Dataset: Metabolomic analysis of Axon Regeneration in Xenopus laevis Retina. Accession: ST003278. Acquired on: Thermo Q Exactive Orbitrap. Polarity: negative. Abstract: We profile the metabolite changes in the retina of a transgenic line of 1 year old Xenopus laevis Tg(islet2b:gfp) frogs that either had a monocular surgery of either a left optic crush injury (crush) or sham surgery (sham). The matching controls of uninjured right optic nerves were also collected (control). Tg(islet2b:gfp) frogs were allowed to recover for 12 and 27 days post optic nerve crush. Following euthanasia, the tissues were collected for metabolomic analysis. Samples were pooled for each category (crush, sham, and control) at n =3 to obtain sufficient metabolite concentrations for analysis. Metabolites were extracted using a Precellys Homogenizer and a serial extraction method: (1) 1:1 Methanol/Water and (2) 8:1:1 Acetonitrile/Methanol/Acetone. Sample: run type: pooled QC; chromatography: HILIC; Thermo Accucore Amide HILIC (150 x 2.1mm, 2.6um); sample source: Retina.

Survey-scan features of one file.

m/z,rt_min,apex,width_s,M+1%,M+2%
190.928,0.87,1.3e5,4,-,-
91.002,0.88,1.2e6,10,-,-
159.868,0.88,2.0e5,6,1,-
232.763,0.88,1.3e5,8,-,-
230.766,0.88,1.2e5,8,-,-
201.801,0.88,1.1e5,17,-,-
255.770,0.88,1.0e5,9,-,-
234.761,0.88,9.2e4,8,-,-
253.772,0.88,8.8e4,9,-,-
207.836,0.88,8.6e4,9,-,-
134.864,0.90,3.5e6,12,-,-
160.841,0.90,1.2e6,5,-,-
178.880,0.90,5.9e5,7,2,45
421.227,0.90,2.3e5,54,23,2
265.148,0.90,1.0e5,22,14,5
172.867,0.90,9.9e4,7,-,-
112.984,0.92,6.6e5,3,-,-
224.803,0.92,1.3e5,7,-,-
112.984,0.95,1.3e6,3,-,-
134.864,1.01,2.0e6,8,-,-
138.859,1.01,9.9e4,4,-,-
158.990,1.02,2.3e5,4,-,-
91.002,1.04,3.7e6,6,-,-
80.974,1.04,1.7e5,7,-,-
112.984,1.06,1.1e6,4,-,-
158.846,1.08,1.1e5,7,-,-
132.867,1.09,3.1e6,13,-,-
134.864,1.09,2.9e6,5,-,-
112.984,1.09,2.8e6,8,0,-
155.873,1.09,1.1e6,9,-,-
165.000,1.09,2.7e5,21,-,-
224.803,1.09,2.3e5,18,-,-
170.870,1.09,1.8e5,17,-,-
190.928,1.09,1.4e5,10,2,-
138.859,1.09,1.2e5,14,-,-
148.006,1.09,1.2e5,26,-,-
172.867,1.09,1.1e5,12,4,16
139.001,1.09,1.1e5,8,-,-
226.801,1.09,1.1e5,18,-,-
160.841,1.13,2.0e6,13,3,97
